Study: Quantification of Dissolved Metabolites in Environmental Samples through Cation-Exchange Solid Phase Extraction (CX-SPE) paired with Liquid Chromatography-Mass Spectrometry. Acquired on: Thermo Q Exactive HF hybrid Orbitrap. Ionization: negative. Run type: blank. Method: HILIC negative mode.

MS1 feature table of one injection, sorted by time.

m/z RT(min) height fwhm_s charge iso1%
117.055 1.31 5.1e4 21 - -
434.108 1.32 1.7e5 9 1 34
265.149 1.34 2.2e5 9 - -
285.208 1.34 1.8e5 8 - -
449.144 1.34 1.5e5 9 1 26
250.145 1.34 8.1e4 12 - -
328.156 1.34 5.6e4 62 - -
283.058 1.34 5.4e4 6 - -
281.079 1.37 8.0e4 5 - -
171.102 1.37 5.7e4 63 - -
207.041 1.37 4.8e4 4 - -
334.182 1.38 2.1e5 10 - -
236.031 1.38 2.0e5 7 - -
293.079 1.38 1.3e5 6 - -
240.065 1.38 1.1e5 8 - -
219.078 1.38 9.9e4 9 - -
110.043 1.38 8.5e4 20 - -
292.083 1.38 8.1e4 8 - -
393.082 1.38 8.0e4 8 - -
279.063 1.38 7.3e4 5 - -
297.073 1.38 7.3e4 5 - -
227.244 1.38 7.0e4 6 - -
405.084 1.38 4.3e4 6 - -
291.161 1.40 3.3e5 9 1 19
379.069 1.40 2.2e5 8 - -
253.047 1.40 1.3e5 7 - -
253.084 1.40 1.2e5 7 - -
262.073 1.40 8.7e4 7 - -
298.130 1.40 8.5e4 7 - -
165.041 1.40 8.1e4 16 - -
295.171 1.40 6.2e4 6 - -
299.032 1.40 4.8e4 4 - -
227.202 1.42 2.8e5 64 - -
89.013 1.42 2.7e5 6 - -
93.008 1.42 2.7e5 8 - -
351.037 1.42 2.4e5 7 - -
302.043 1.42 1.7e5 7 - -
168.989 1.42 1.7e5 5 - -
305.086 1.42 1.4e5 5 - -
296.130 1.42 1.4e5 8 - -
275.032 1.42 1.3e5 5 - -
261.052 1.42 1.3e5 6 - -
309.172 1.42 1.1e5 8 - -
279.128 1.42 1.1e5 6 - -
158.047 1.42 1.0e5 10 - -
300.088 1.42 1.0e5 7 - -
208.098 1.42 9.6e4 12 - -
115.029 1.42 9.0e4 6 - -
236.093 1.42 8.6e4 9 - -
155.035 1.42 8.6e4 7 - -
276.088 1.42 8.3e4 12 - -
242.006 1.42 8.2e4 5 - -
264.088 1.42 8.0e4 14 - -
185.046 1.42 7.0e4 6 - -
225.052 1.43 3.2e5 7 - -
213.186 1.43 3.0e5 7 - -
61.017 1.43 1.4e5 5 - -
265.160 1.43 1.4e5 10 - -
195.066 1.43 1.3e5 7 - -
195.139 1.43 1.3e5 10 - -
241.010 1.43 1.1e5 8 - -
325.146 1.43 1.1e5 12 - -
208.147 1.43 1.0e5 6 - -
248.055 1.43 1.0e5 83 - -
236.106 1.43 8.1e4 7 - -
61.036 1.43 7.2e4 9 - -
252.052 1.43 6.7e4 6 - -
342.099 1.43 5.4e4 6 - -
294.099 1.43 4.9e4 6 - -
223.074 1.43 4.2e4 7 - -
207.139 1.45 2.7e5 7 - -
298.072 1.45 2.6e5 7 - -
233.122 1.45 1.4e5 6 - -
241.145 1.45 1.3e5 17 - -
301.182 1.45 1.2e5 13 - -
307.065 1.45 9.5e4 7 - -
265.084 1.45 8.9e4 11 - -
248.080 1.45 8.7e4 7 - -
169.061 1.45 8.2e4 5 - -
247.098 1.46 3.3e5 17 - -
287.129 1.46 3.3e5 16 - -
208.000 1.46 2.7e5 7 - -
301.145 1.46 2.5e5 17 - -
297.114 1.46 2.4e5 19 - -
277.145 1.46 2.4e5 13 - -
301.109 1.46 2.1e5 16 - -
313.145 1.46 2.0e5 16 - -
317.140 1.46 2.0e5 15 - -
295.098 1.46 2.0e5 9 - -
257.155 1.46 1.7e5 10 - -
297.151 1.46 1.7e5 11 - -
247.036 1.46 1.6e5 8 - -
325.110 1.46 1.6e5 10 - -
235.061 1.46 1.6e5 7 - -
233.155 1.46 1.6e5 10 - -
225.150 1.46 1.6e5 12 - -
277.124 1.46 1.4e5 7 - -
327.125 1.46 1.4e5 14 - -
241.181 1.46 1.4e5 7 - -
313.109 1.46 1.4e5 19 - -
299.166 1.46 1.3e5 15 - -
299.093 1.46 1.3e5 14 - -
247.062 1.46 1.2e5 9 - -
341.141 1.46 1.2e5 14 - -
303.070 1.46 1.2e5 7 - -
269.140 1.46 1.1e5 4 - -
306.114 1.46 1.1e5 7 - -
329.176 1.46 1.0e5 11 - -
339.125 1.46 9.9e4 13 - -
223.134 1.46 9.5e4 5 - -
247.171 1.46 9.4e4 10 - -
259.062 1.46 9.4e4 6 - -
236.057 1.46 9.0e4 8 - -
355.156 1.46 8.8e4 8 - -
307.135 1.46 8.3e4 8 - -
341.176 1.46 8.0e4 13 - -
343.102 1.46 7.5e4 8 - -
251.129 1.46 6.5e4 8 - -
388.199 1.46 6.5e4 4 - -
254.042 1.46 6.1e4 5 - -
237.093 1.48 3.4e5 7 - -
315.071 1.48 3.0e5 8 - -
283.135 1.48 2.7e5 12 - -
299.129 1.48 2.6e5 16 - -
273.150 1.48 2.3e5 15 - -
289.055 1.48 2.2e5 8 - -
287.166 1.48 2.1e5 18 - -
243.140 1.48 2.0e5 10 - -
281.083 1.48 1.9e5 11 - -
283.098 1.48 1.9e5 12 - -
249.150 1.48 1.8e5 8 - -
315.161 1.48 1.6e5 12 - -
327.161 1.48 1.3e5 12 - -
329.140 1.48 1.2e5 10 - -
245.155 1.48 1.2e5 10 - -
343.065 1.48 1.1e5 7 - -
328.029 1.48 9.2e4 5 - -
331.066 1.48 8.9e4 8 - -
255.070 1.48 8.6e4 8 - -
309.150 1.48 8.5e4 8 - -
317.104 1.48 8.3e4 6 - -
282.208 1.48 7.7e4 9 - -
238.036 1.48 7.0e4 10 - -
357.081 1.48 6.3e4 6 - -
315.197 1.48 6.1e4 7 - -
367.156 1.48 5.6e4 6 - -
343.119 1.48 5.4e4 9 - -
229.124 1.49 3.5e5 10 - -
271.134 1.49 2.8e5 11 - -
285.114 1.49 2.6e5 13 - -
231.139 1.49 2.1e5 11 - -
289.109 1.49 2.0e5 16 - -
225.016 1.49 2.0e5 11 - -
227.166 1.49 2.0e5 7 - -
289.182 1.49 1.6e5 9 - -
293.119 1.49 1.4e5 10 - -
295.135 1.49 1.1e5 10 - -
317.049 1.49 1.0e5 4 - -
269.155 1.49 7.3e4 4 - -
206.021 1.49 5.6e4 8 - -
271.098 1.51 2.6e5 14 - -
224.020 1.51 2.3e5 6 - -
285.150 1.51 2.2e5 11 - -
289.145 1.51 1.8e5 20 - -
261.150 1.51 1.7e5 13 - -
311.130 1.51 1.5e5 9 - -
197.155 1.51 1.5e5 11 - -
251.144 1.51 1.4e5 7 - -
313.182 1.51 1.2e5 8 - -
210.078 1.51 1.1e5 14 - -
235.134 1.51 9.6e4 8 - -
205.062 1.51 9.6e4 5 - -
253.124 1.51 9.2e4 6 - -
232.026 1.51 9.0e4 6 - -
243.197 1.51 8.7e4 4 - -
235.113 1.52 3.5e5 8 - -
149.979 1.52 3.5e5 7 - -
215.108 1.52 3.3e5 9 - -
255.140 1.52 2.9e5 9 - -
208.061 1.52 2.9e5 10 - -
267.103 1.52 2.8e5 13 - -
279.103 1.52 2.7e5 9 - -
251.108 1.52 2.5e5 10 - -
297.078 1.52 2.1e5 7 - -
275.093 1.52 2.1e5 18 - -
277.109 1.52 1.9e5 14 - -
315.034 1.52 1.8e5 11 - -
266.104 1.52 1.7e5 14 - -
303.161 1.52 1.6e5 20 - -
287.093 1.52 1.6e5 21 - -
265.181 1.52 1.3e5 6 - -
221.045 1.52 1.3e5 9 - -
239.108 1.52 1.1e5 7 - -
233.046 1.52 9.8e4 8 - -
265.124 1.52 9.5e4 9 - -
273.187 1.52 9.4e4 5 - -
170.028 1.52 8.9e4 4 - -
193.069 1.52 8.8e4 5 - -
333.172 1.52 8.3e4 7 - -
333.135 1.52 7.6e4 6 - -
164.035 1.52 7.1e4 9 - -
357.135 1.52 7.0e4 10 - -
162.982 1.54 3.4e5 5 - -
190.025 1.54 3.0e5 7 - -
207.066 1.54 1.9e5 21 - -
329.050 1.54 1.9e5 10 - -
118.992 1.54 1.4e5 6 - -
241.123 1.54 1.2e5 9 - -
215.054 1.54 1.1e5 6 - -
152.035 1.54 1.0e5 9 - -
173.118 1.55 3.4e5 10 - -
217.124 1.55 2.8e5 10 - -
221.155 1.55 2.0e5 12 - -
221.118 1.55 1.8e5 17 - -
222.041 1.55 1.3e5 8 - -
251.166 1.55 1.1e5 8 - -
345.135 1.55 7.0e4 9 - -
273.114 1.57 3.6e5 17 - -
301.055 1.57 3.3e5 10 - -
259.134 1.57 3.2e5 15 - -
61.116 1.57 3.0e5 19 - -
219.066 1.57 2.7e5 9 - -
261.114 1.57 2.7e5 22 - -
211.134 1.57 2.3e5 16 - -
249.114 1.57 2.0e5 14 - -
303.034 1.57 1.9e5 11 - -
225.091 1.57 1.7e5 16 - -
205.123 1.57 1.7e5 10 - -
201.092 1.57 1.6e5 11 - -
329.013 1.57 1.4e5 8 - -
317.176 1.57 1.4e5 18 - -
311.094 1.57 1.3e5 9 - -
319.156 1.57 1.3e5 16 - -
183.139 1.57 1.3e5 12 - -
307.098 1.57 1.3e5 11 - -
263.129 1.57 1.0e5 14 - -
212.878 1.58 2.7e5 11 - -
116.934 1.58 2.2e5 86 - -
207.103 1.58 2.0e5 26 - -
303.124 1.58 1.9e5 19 - -
61.017 1.58 1.6e5 17 - -
61.027 1.58 1.4e5 17 - -
229.180 1.58 1.4e5 8 - -
263.166 1.58 1.2e5 12 - -
248.024 1.60 2.9e5 5 - -
245.082 1.60 2.9e5 13 - -
275.130 1.60 2.8e5 17 - -
179.071 1.60 2.6e5 6 - -
301.018 1.60 2.6e5 9 - -
325.185 1.60 2.5e5 125 - -
270.086 1.60 2.2e5 4 - -
263.093 1.60 1.9e5 12 - -
235.098 1.60 1.9e5 19 - -
315.124 1.60 1.8e5 16 - -
63.961 1.60 1.7e5 9 - -
135.035 1.60 1.7e5 11 - -
197.118 1.60 1.6e5 14 - -
135.056 1.60 1.6e5 17 - -
114.019 1.60 1.5e5 14 - -
146.097 1.60 1.5e5 15 - -
329.086 1.60 1.5e5 11 - -
239.140 1.60 1.4e5 207 - -
146.035 1.60 1.4e5 22 - -
317.213 1.60 1.3e5 11 - -
69.008 1.60 1.2e5 7 - -
305.140 1.60 1.1e5 21 - -
252.067 1.60 1.1e5 8 - -
189.128 1.60 1.1e5 12 - -
303.197 1.60 9.2e4 13 - -
201.128 1.60 8.5e4 11 - -
191.107 1.62 3.7e5 10 - -
223.113 1.62 3.1e5 8 - -
272.024 1.62 2.6e5 4 - -
269.119 1.62 2.4e5 20 - -
92.050 1.62 2.3e5 18 - -
121.065 1.62 2.1e5 7 - -
105.959 1.62 1.8e5 7 - -
211.067 1.62 1.7e5 7 - -
331.156 1.62 1.2e5 19 - -
231.066 1.62 1.1e5 8 - -
185.097 1.62 1.1e5 10 - -
289.018 1.62 1.0e5 5 - -
119.034 1.62 7.1e4 9 - -
148.112 1.63 3.5e5 9 - -
283.639 1.63 3.1e5 14 - -
211.277 1.63 3.0e5 10 - -
201.149 1.63 2.3e5 18 - -
249.056 1.63 2.1e5 7 - -
223.076 1.63 1.9e5 8 - -
169.123 1.63 1.9e5 9 - -
381.204 1.63 1.9e5 14 - -
283.629 1.63 1.8e5 15 - -
205.050 1.63 1.8e5 13 - -
280.119 1.63 1.5e5 8 - -
291.124 1.63 1.4e5 20 - -
235.122 1.63 1.3e5 119 - -
61.004 1.63 1.0e5 8 - -
189.092 1.65 3.6e5 9 - -
159.102 1.65 3.3e5 5 - -
173.035 1.65 3.2e5 7 - -
233.082 1.65 2.7e5 20 - -
227.129 1.65 2.1e5 8 - -
311.169 1.65 2.1e5 89 - -
257.084 1.65 2.1e5 15 - -
255.067 1.65 2.1e5 5 - -
168.058 1.65 1.7e5 34 - -
270.078 1.65 1.7e5 10 - -
261.078 1.65 1.7e5 18 - -
210.004 1.65 1.6e5 7 - -
224.002 1.65 1.6e5 5 - -
339.201 1.65 1.5e5 8 - -
265.088 1.65 1.4e5 6 - -
237.114 1.65 1.3e5 16 - -
273.077 1.65 1.2e5 21 - -
91.980 1.65 1.2e5 11 - -
102.055 1.65 1.1e5 30 - -
343.156 1.65 1.1e5 19 - -
253.051 1.66 3.3e5 6 - -
137.011 1.66 2.8e5 5 - -
108.021 1.66 2.7e5 6 - -
135.044 1.66 2.5e5 7 - -
239.072 1.66 2.4e5 6 - -
243.070 1.66 2.0e5 5 - -
198.019 1.66 1.7e5 6 - -
263.129 1.66 1.5e5 10 - -
227.229 1.66 1.1e5 10 - -
260.130 1.66 1.1e5 18 - -
175.113 1.66 1.0e5 10 - -
251.129 1.66 9.0e4 11 - -
198.059 1.68 3.6e5 7 - -
167.053 1.68 3.4e5 11 - -
249.077 1.68 2.5e5 13 - -
241.087 1.68 1.9e5 15 - -
187.076 1.68 1.8e5 11 - -
200.094 1.68 1.7e5 17 - -
122.024 1.68 1.7e5 5 - -
161.035 1.68 1.3e5 5 - -
167.107 1.68 1.3e5 7 - -
181.123 1.68 8.6e4 5 - -
173.061 1.68 8.4e4 7 - -
111.055 1.69 3.6e5 9 - -
175.076 1.69 3.4e5 9 - -
173.083 1.69 3.1e5 22 - -
96.056 1.69 3.0e5 22 - -
198.079 1.69 2.7e5 23 - -
67.029 1.69 2.2e5 23 - -
134.072 1.69 2.1e5 30 - -
190.073 1.69 2.1e5 27 - -
216.089 1.69 1.4e5 15 - -
152.046 1.69 1.0e5 16 - -
277.145 1.69 6.2e4 7 - -
99.019 1.71 2.5e5 15 - -
197.027 1.71 2.0e5 6 - -
287.002 1.71 1.8e5 5 - -
188.093 1.71 1.2e5 13 - -
61.036 1.71 1.1e5 7 - -
161.097 1.71 9.0e4 14 - -
274.109 1.71 7.0e4 6 - -
288.124 1.71 5.8e4 7 - -
244.029 1.72 3.2e5 6 - -
164.035 1.72 2.1e5 7 - -
289.181 1.72 1.1e5 14 - -
209.057 1.72 9.9e4 11 - -
231.066 1.72 9.9e4 12 - -
275.166 1.72 8.4e4 9 - -
268.988 1.72 6.9e4 4 - -
171.081 1.72 6.1e4 18 - -
189.055 1.74 2.3e5 8 - -
155.107 1.74 1.9e5 15 - -
227.998 1.74 1.7e5 13 - -
164.071 1.74 1.6e5 12 - -
251.035 1.74 1.2e5 5 - -
340.066 1.74 1.1e5 7 - -
228.161 1.74 1.1e5 5 - -
199.076 1.74 1.0e5 7 - -
304.119 1.74 1.0e5 9 - -
243.993 1.74 1.0e5 7 - -
229.145 1.74 9.8e4 10 - -
149.107 1.74 9.4e4 11 - -
201.056 1.74 8.0e4 17 - -
266.050 1.74 7.5e4 5 - -
265.148 1.74 6.9e4 5 - -
176.094 1.74 5.1e4 10 - -
378.146 1.74 5.0e4 7 - -
201.113 1.75 1.7e5 15 - -
147.081 1.75 1.3e5 15 - -
167.034 1.75 9.6e4 6 - -
231.992 1.75 8.0e4 5 - -
233.155 1.75 7.3e4 19 - -
113.060 1.75 6.3e4 5 - -
144.975 1.75 5.2e4 19 - -
112.998 1.77 2.4e5 9 - -
168.103 1.77 1.5e5 7 - -
226.036 1.77 1.4e5 9 - -
181.065 1.77 1.1e5 8 - -
237.089 1.77 9.1e4 14 - -
153.091 1.77 9.0e4 9 - -
221.154 1.77 5.6e4 6 - -
90.009 1.79 3.6e5 9 - -
107.024 1.79 3.2e5 14 - -
